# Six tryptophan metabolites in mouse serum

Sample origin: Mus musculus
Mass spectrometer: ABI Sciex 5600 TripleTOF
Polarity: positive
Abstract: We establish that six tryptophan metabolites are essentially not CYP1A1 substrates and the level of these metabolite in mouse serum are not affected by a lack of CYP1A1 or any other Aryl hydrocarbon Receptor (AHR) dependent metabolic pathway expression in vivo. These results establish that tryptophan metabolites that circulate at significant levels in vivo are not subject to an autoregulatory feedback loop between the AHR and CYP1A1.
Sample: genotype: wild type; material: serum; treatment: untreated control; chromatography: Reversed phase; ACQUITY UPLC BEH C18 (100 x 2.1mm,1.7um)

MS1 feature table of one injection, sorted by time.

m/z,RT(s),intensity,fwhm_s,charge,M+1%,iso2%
418.2495,409,2.0e2,81,-,-,-
258.8865,409,1.9e2,76,-,-,-
372.2072,409,1.8e2,14,-,-,-
77.9983,409,1.6e2,36,-,-,-
228.0928,409,1.4e2,19,-,-,-
221.1154,409,1.4e2,21,-,-,-
727.4775,409,1.4e2,21,-,-,-
481.3059,411,4.8e2,14,-,-,-
484.3534,411,4.5e2,55,-,-,-
575.3355,411,3.6e2,29,-,-,-
642.4494,411,3.4e2,36,-,-,-
396.2632,411,3.3e2,31,-,-,-
832.4929,411,3.2e2,19,-,-,-
597.3868,411,2.9e2,71,-,-,-
561.3590,411,2.7e2,17,-,-,-
172.9764,411,2.7e2,55,-,-,-
231.1586,411,2.6e2,36,-,-,-
310.2281,411,2.5e2,14,-,-,-
347.2408,411,2.5e2,38,-,-,-
330.1606,411,2.4e2,24,-,-,-
699.4875,411,2.3e2,21,-,-,-
241.1410,411,2.1e2,48,-,-,-
286.1340,411,1.9e2,55,-,-,-
600.4329,414,2.7e2,29,-,-,-
327.1421,414,1.8e2,52,-,-,-
257.1003,414,1.4e2,50,-,-,-
421.2387,416,2.9e2,12,-,-,-
153.0912,416,2.5e2,21,-,-,-
384.2956,416,1.9e2,45,-,-,-
531.3137,416,1.2e2,29,-,-,-
440.2855,416,8.6e1,26,-,-,-
299.1464,418,1.6e3,12,1,21,-
155.1059,418,1.3e3,10,-,-,-
109.1004,418,1.0e3,10,-,-,-
259.1537,418,6.9e2,7,-,-,-
426.3106,418,3.7e2,76,-,-,-
137.0957,418,3.4e2,14,-,-,-
642.8703,418,2.5e2,21,-,-,-
446.2775,418,1.5e2,29,-,-,-
548.2525,418,1.3e2,21,-,-,-
558.4222,418,1.1e2,19,-,-,-
73.9443,418,1.1e2,33,-,-,-
98.9833,418,9.9e1,24,-,-,-
371.1312,421,5.4e2,7,-,-,-
526.3620,421,4.7e2,26,-,-,-
272.1547,421,4.1e2,10,-,-,-
657.4746,421,4.1e2,12,-,-,-
209.0785,421,4.0e2,12,-,-,-
151.0752,421,3.7e2,10,-,-,-
241.8843,421,3.7e2,12,-,-,-
258.1401,421,3.5e2,14,-,-,-
275.1629,421,3.2e2,10,-,-,-
545.3261,421,3.1e2,10,-,-,-
237.1089,421,3.0e2,12,-,-,-
279.1813,421,3.0e2,52,-,-,-
388.2378,421,2.8e2,38,-,-,-
403.2294,421,2.7e2,38,-,-,-
663.4301,421,2.6e2,31,-,-,-
98.9609,421,2.6e2,81,-,-,-
333.1479,421,2.6e2,19,-,-,-
227.1252,421,2.4e2,10,-,-,-
138.9723,421,2.0e2,24,-,-,-
655.4237,421,2.0e2,17,-,-,-
193.0836,421,1.9e2,57,-,-,-
149.0229,421,1.9e2,29,-,-,-
201.0709,421,1.8e2,12,-,-,-
90.5064,421,1.7e2,26,-,-,-
79.0206,421,1.5e2,62,-,-,-
650.3814,421,1.5e2,21,-,-,-
56.9642,421,1.4e2,26,-,-,-
469.3257,421,1.4e2,29,-,-,-
625.4132,421,1.3e2,26,-,-,-
235.1553,421,1.3e2,21,-,-,-
592.3707,421,1.1e2,12,-,-,-
193.1427,421,8.8e1,12,-,-,-
487.2830,423,1.8e2,21,-,-,-
548.3482,423,1.6e2,26,-,-,-
141.0903,423,1.3e2,24,-,-,-
361.1493,425,1.7e2,26,-,-,-
513.0711,428,4.1e2,12,-,-,-
53.8438,428,1.2e2,29,-,-,-
437.2756,428,1.2e2,19,-,-,-
145.9540,428,8.2e1,17,-,-,-
383.1123,430,9.1e2,10,-,-,-
436.1597,430,9.0e2,12,1,40,-
419.1331,430,4.7e2,10,-,-,-
753.9358,430,3.0e2,19,2,79,-
308.2088,430,1.6e2,26,-,-,-
56.0492,430,1.6e2,26,-,-,-
182.9855,430,1.3e2,24,-,-,-
313.2347,430,1.3e2,19,-,-,-
498.3276,430,1.2e2,26,-,-,-
397.1894,430,1.1e2,19,-,-,-
91.0132,430,1.1e2,17,-,-,-
137.9633,430,1.1e2,14,-,-,-
257.1358,433,1.2e3,475,-,-,-
243.1202,433,9.7e2,475,-,-,-
442.3359,433,7.1e2,12,-,-,-
809.4723,433,4.9e2,10,2,62,-
368.2709,433,4.7e2,19,-,-,-
641.4458,433,4.4e2,21,-,-,-
594.3422,433,4.2e2,10,-,-,-
156.9652,433,3.7e2,26,-,-,-
357.2245,433,3.5e2,12,-,-,-
392.2867,433,3.4e2,14,-,-,-
382.2783,433,3.4e2,10,-,-,-
55.9340,433,3.3e2,197,-,-,-
556.3696,433,2.8e2,14,-,-,-
495.3165,433,2.8e2,26,-,-,-
713.4715,433,2.7e2,21,-,-,-
133.9274,433,2.6e2,81,-,-,-
61.0073,433,2.5e2,81,-,-,-
60.0442,433,2.5e2,81,-,-,-
299.1087,433,2.4e2,10,-,-,-
481.3009,433,2.3e2,14,-,-,-
575.3421,433,2.2e2,21,-,-,-
275.8884,433,2.1e2,17,-,-,-
313.9050,433,2.0e2,38,-,-,-
154.9668,433,2.0e2,14,-,-,-
299.1830,433,1.9e2,24,-,-,-
567.3738,433,1.3e2,14,-,-,-
161.0952,433,1.2e2,24,-,-,-
210.9308,433,1.2e2,24,-,-,-
85.9410,433,1.1e2,21,-,-,-
109.9440,433,1.0e2,26,-,-,-
389.2166,435,2.8e2,17,-,-,-
649.8766,435,1.9e2,19,-,-,-
465.2669,435,1.6e2,14,-,-,-
705.9130,435,1.1e2,12,-,-,-
414.2676,435,9.2e1,14,-,-,-
131.9668,435,7.7e1,14,-,-,-
705.4098,442,2.8e2,19,-,-,-
413.2130,444,7.2e2,19,-,-,-
533.3295,444,6.2e2,10,-,-,-
685.4685,444,4.9e2,7,-,-,-
209.1160,444,1.9e2,21,-,-,-
243.0301,447,1.5e3,10,-,-,-
252.1072,447,1.3e3,10,-,-,-
255.0567,447,1.1e3,10,-,-,-
139.0057,447,1.0e3,10,-,-,-
251.1848,447,8.7e2,12,-,-,-
281.0536,447,7.5e2,10,-,-,-
395.2625,447,7.4e2,40,-,-,-
164.0540,447,7.2e2,10,-,-,-
459.2546,447,6.8e2,21,-,-,-
591.3659,447,6.7e2,12,-,-,-
295.1510,447,5.2e2,19,-,-,-
570.3904,447,4.8e2,21,-,-,-
185.1163,447,4.8e2,10,-,-,-
198.0343,447,4.5e2,10,-,-,-
200.0958,447,3.2e2,21,-,-,-
628.4347,447,3.1e2,14,-,-,-
360.2072,447,3.0e2,19,-,-,-
371.1014,447,2.4e2,14,-,-,-
812.1439,447,2.0e2,29,-,-,-
309.2271,449,1.1e3,169,1,34,-
475.2858,449,1.0e3,14,-,-,-
253.1045,449,7.3e2,14,-,-,-
293.1960,449,6.8e2,69,-,-,-
528.3701,449,4.6e2,40,-,-,-
526.3684,449,4.3e2,19,-,-,-
539.3414,449,4.1e2,12,-,-,-
586.4120,449,3.8e2,21,-,-,-
470.3320,449,3.6e2,31,-,-,-
115.0748,449,3.2e2,19,-,-,-
327.1395,449,3.2e2,24,-,-,-
173.0786,449,2.7e2,128,-,-,-
193.0842,449,2.5e2,26,-,-,-
244.1226,449,1.4e2,21,-,-,-
816.9805,452,4.5e2,24,-,-,-
553.3555,452,4.2e2,19,-,-,-
316.1795,452,3.8e2,21,-,-,-
517.2926,452,3.7e2,19,-,-,-
655.4190,452,2.8e2,19,-,-,-
448.2941,452,2.4e2,43,-,-,-
154.9656,452,1.9e2,12,-,-,-
271.1514,454,1.5e3,112,-,-,-
195.0979,454,1.5e3,7,-,-,-
468.3224,454,3.9e2,10,-,-,-
285.2783,454,3.2e2,52,-,-,-
927.5471,454,3.2e2,31,-,-,-
657.4791,454,2.9e2,14,-,-,-
649.4123,454,2.4e2,40,-,-,-
310.2265,454,2.2e2,19,-,-,-
269.1349,456,1.4e3,10,-,-,-
237.1101,456,9.0e2,7,-,-,-
197.1166,456,6.1e2,14,-,-,-
293.1357,456,5.9e2,29,-,-,-
277.1007,456,5.7e2,14,-,-,-
189.0876,456,4.8e2,10,-,-,-
338.2188,456,3.1e2,33,-,-,-
308.2064,456,2.7e2,33,-,-,-
167.1053,456,2.6e2,17,-,-,-
872.0200,456,2.0e2,10,-,-,-
233.1371,459,1.0e3,12,-,-,-
327.0749,459,8.6e2,10,-,-,-
806.8027,461,1.5e2,17,-,-,-
279.1780,463,2.7e2,19,-,-,-
352.2353,463,2.3e2,43,-,-,-
255.0591,463,1.5e2,14,-,-,-
341.0930,463,1.3e2,14,-,-,-
305.1586,466,4.3e2,12,-,-,-
393.2969,466,4.0e2,12,-,-,-
642.4479,466,3.4e2,24,-,-,-
506.3373,466,3.3e2,14,-,-,-
658.4738,466,2.7e2,10,-,-,-
194.1170,466,2.6e2,121,-,-,-
345.1867,466,2.5e2,48,-,-,-
621.4179,466,2.1e2,19,-,-,-
412.2885,466,2.1e2,14,-,-,-
371.3154,466,2.0e2,31,-,-,-
231.1591,466,1.9e2,26,-,-,-
597.3849,466,1.8e2,10,-,-,-
155.0684,466,1.8e2,12,-,-,-
53.8439,466,1.5e2,147,-,-,-
990.9727,468,8.2e2,12,-,-,-
402.2196,468,2.8e2,17,-,-,-
195.9116,468,1.4e2,21,-,-,-
85.9405,468,9.8e1,14,-,-,-
416.9959,473,1.4e3,12,1,44,-
195.0992,473,8.3e2,14,-,-,-
361.0050,473,5.6e2,14,-,-,-
386.0541,473,4.2e2,12,-,-,-
345.0381,473,3.0e2,12,-,-,-
367.0221,475,1.0e3,12,1,17,-
323.0591,475,8.1e2,14,1,24,-
179.1062,475,6.0e2,10,-,-,-
223.1318,475,3.9e2,17,-,-,-
243.1012,475,2.4e2,14,-,-,-
266.1390,475,2.4e2,19,-,-,-
171.9922,475,1.8e2,55,-,-,-
275.8896,475,1.4e2,55,-,-,-
163.0753,478,1.3e3,12,-,-,-
583.4044,478,6.0e2,26,-,-,-
239.1288,478,3.9e2,10,-,-,-
210.1108,478,3.7e2,14,-,-,-
311.1458,478,3.5e2,10,-,-,-
592.3751,478,3.4e2,17,-,-,-
669.4399,478,2.5e2,14,-,-,-
156.9654,478,2.4e2,157,-,-,-
115.0747,478,2.3e2,24,-,-,-
613.1569,478,2.2e2,12,-,-,-
283.0541,478,2.1e2,10,-,-,-
423.2598,478,2.1e2,21,-,-,-
138.9739,478,1.8e2,57,-,-,-
699.4857,478,1.8e2,33,-,-,-
482.3322,478,1.8e2,19,-,-,-
547.5832,478,1.6e2,64,-,-,-
415.1934,478,1.4e2,29,-,-,-
429.2460,480,2.3e2,19,-,-,-
382.2792,480,2.0e2,45,-,-,-
539.3467,480,1.9e2,31,-,-,-
253.1408,480,1.5e2,33,-,-,-
158.1547,480,1.3e2,26,-,-,-
69.0120,480,1.1e2,36,-,-,-
139.1110,482,5.0e2,12,-,-,-
289.2020,482,1.4e2,14,-,-,-
186.2213,485,1.8e3,7,-,-,-
161.0959,485,1.1e3,17,-,-,-
275.1631,487,2.0e2,29,-,-,-
314.1656,487,1.6e2,45,-,-,-
385.1822,487,1.3e2,31,-,-,-
324.2384,487,9.2e1,19,-,-,-
223.0946,490,1.1e3,10,-,-,-
236.1674,490,1.0e3,12,1,25,-
165.0909,490,9.1e2,12,-,-,-
294.1985,490,4.9e2,19,-,-,-
182.9613,490,4.0e2,48,-,-,-
155.1065,490,3.9e2,12,-,-,-
261.1302,490,2.9e2,19,-,-,-
245.0766,490,2.5e2,17,-,-,-
393.2100,490,2.5e2,19,-,-,-
481.2997,490,2.3e2,24,-,-,-
181.1229,490,1.9e2,21,-,-,-
100.9564,490,1.7e2,69,-,-,-
131.9668,490,1.5e2,43,-,-,-
437.2732,490,1.5e2,14,-,-,-
90.5065,490,1.4e2,97,-,-,-
269.1000,492,4.3e2,12,-,-,-
227.1269,492,2.1e2,57,-,-,-
195.0991,494,6.5e2,14,-,-,-
267.1204,494,4.6e2,24,-,-,-
233.0786,497,4.6e2,12,-,-,-
55.0081,497,3.5e2,109,-,-,-
237.1103,497,2.1e2,21,-,-,-
202.2163,499,1.3e3,7,-,-,-
605.3876,499,3.6e2,29,-,-,-
313.9055,499,2.8e2,48,-,-,-
241.1402,499,2.7e2,19,-,-,-
128.9694,499,1.5e2,43,-,-,-
110.9598,499,1.4e2,19,-,-,-
139.9627,499,9.4e1,29,-,-,-
279.1806,501,5.2e2,12,-,-,-
369.1948,501,3.7e2,10,-,-,-
558.4196,501,2.8e2,12,-,-,-
154.9666,501,2.8e2,10,-,-,-
388.2387,501,2.7e2,40,-,-,-
257.0988,501,2.6e2,29,-,-,-
503.2880,501,2.5e2,29,-,-,-
358.1965,501,2.5e2,57,-,-,-
503.3204,501,2.4e2,21,-,-,-
473.2702,501,2.3e2,102,-,-,-
310.2289,501,2.3e2,38,-,-,-
344.1772,501,2.2e2,21,-,-,-
448.2958,501,1.9e2,48,-,-,-
56.9646,501,1.8e2,43,-,-,-
713.4674,501,1.6e2,33,-,-,-
221.1540,501,1.6e2,21,-,-,-
299.1826,501,1.5e2,31,-,-,-
130.1587,501,1.5e2,112,-,-,-
108.9607,501,1.4e2,19,-,-,-
153.0528,501,1.2e2,10,-,-,-
366.2495,501,1.1e2,24,-,-,-
373.1843,504,3.7e2,31,-,-,-
357.2278,504,6.7e1,19,-,-,-
584.4037,506,1.6e2,19,-,-,-
528.3719,509,4.3e2,12,-,-,-
542.3937,509,4.3e2,21,-,-,-
249.1096,509,4.0e2,10,-,-,-
215.0909,509,3.2e2,12,-,-,-
663.4287,509,2.3e2,50,-,-,-
402.2173,509,2.2e2,17,-,-,-
237.1472,509,2.0e2,26,-,-,-
245.0982,509,1.5e2,21,-,-,-
102.0908,509,1.2e2,67,-,-,-
371.2048,511,7.8e2,10,-,-,-
197.1142,511,6.4e2,7,-,-,-
526.3638,511,5.8e2,17,-,-,-
470.3321,511,4.7e2,31,-,-,-
570.3872,511,4.6e2,26,-,-,-
410.2783,511,4.0e2,19,-,-,-
374.2230,511,4.0e2,12,-,-,-
368.2677,511,3.4e2,135,-,-,-
277.1391,511,3.2e2,14,-,-,-
253.1434,511,2.7e2,67,-,-,-
330.1962,511,2.6e2,57,-,-,-
190.9330,511,2.6e2,150,-,-,-
403.2283,511,2.6e2,33,-,-,-
397.1845,511,2.5e2,21,-,-,-
354.2475,511,2.5e2,48,-,-,-
621.4194,511,2.4e2,12,-,-,-
349.1881,511,2.1e2,14,-,-,-
490.3064,511,2.0e2,57,-,-,-
476.2931,511,2.0e2,33,-,-,-
303.8842,511,1.9e2,45,-,-,-
242.1088,511,1.9e2,19,-,-,-
61.0072,511,1.7e2,154,-,-,-
153.0902,511,1.7e2,31,-,-,-
223.9885,511,1.4e2,55,-,-,-
336.1296,511,1.3e2,29,-,-,-
221.1151,513,1.4e2,33,-,-,-
440.2838,513,1.2e2,19,-,-,-
247.1537,516,1.7e3,10,-,-,-
341.0927,516,6.8e2,10,-,-,-
495.3132,516,2.1e2,24,-,-,-
257.0471,518,4.3e2,14,-,-,-
495.3194,518,2.1e2,21,-,-,-
669.4430,518,1.9e2,12,-,-,-
487.2841,518,1.6e2,26,-,-,-
299.1118,518,1.5e2,26,-,-,-
201.0761,518,1.5e2,14,-,-,-
451.2900,518,1.2e2,26,-,-,-
545.3278,518,9.1e1,24,-,-,-
121.1006,520,7.2e2,10,-,-,-
241.0742,520,7.2e2,7,-,-,-
283.1506,520,6.7e2,7,-,-,-
247.0919,520,6.5e2,14,-,-,-
302.0695,520,6.3e2,14,-,-,-
167.1060,520,4.6e2,12,-,-,-
153.0222,520,4.0e2,14,-,-,-
203.1277,520,3.9e2,7,-,-,-
685.4707,520,3.2e2,33,-,-,-
498.3612,520,2.5e2,33,-,-,-
327.1405,520,2.5e2,45,-,-,-
699.4824,520,2.4e2,17,-,-,-
285.1674,520,2.0e2,12,-,-,-
181.1227,520,1.9e2,14,-,-,-
606.3939,520,1.7e2,21,-,-,-
275.1644,520,1.7e2,29,-,-,-
195.9119,520,1.5e2,55,-,-,-
110.9595,520,1.5e2,19,-,-,-
357.1516,520,1.3e2,45,-,-,-
485.3503,520,1.2e2,17,-,-,-
311.1500,520,9.5e1,17,-,-,-
171.0628,520,9.2e1,21,-,-,-
556.3686,523,1.4e2,24,-,-,-
371.1025,523,1.4e2,17,-,-,-
108.9605,523,1.2e2,17,-,-,-
153.0536,523,1.0e2,17,-,-,-
531.3121,523,1.0e2,17,-,-,-
59.0486,523,7.5e1,14,-,-,-
55.0076,528,2.8e2,64,-,-,-
151.1107,530,2.7e2,19,-,-,-
169.1218,530,2.3e2,17,-,-,-
355.0478,532,4.1e2,12,-,-,-
655.4269,532,3.6e2,10,-,-,-
251.1240,532,2.9e2,14,-,-,-
345.1878,532,2.5e2,40,-,-,-
179.1067,532,1.9e2,26,-,-,-
201.0743,532,1.4e2,29,-,-,-
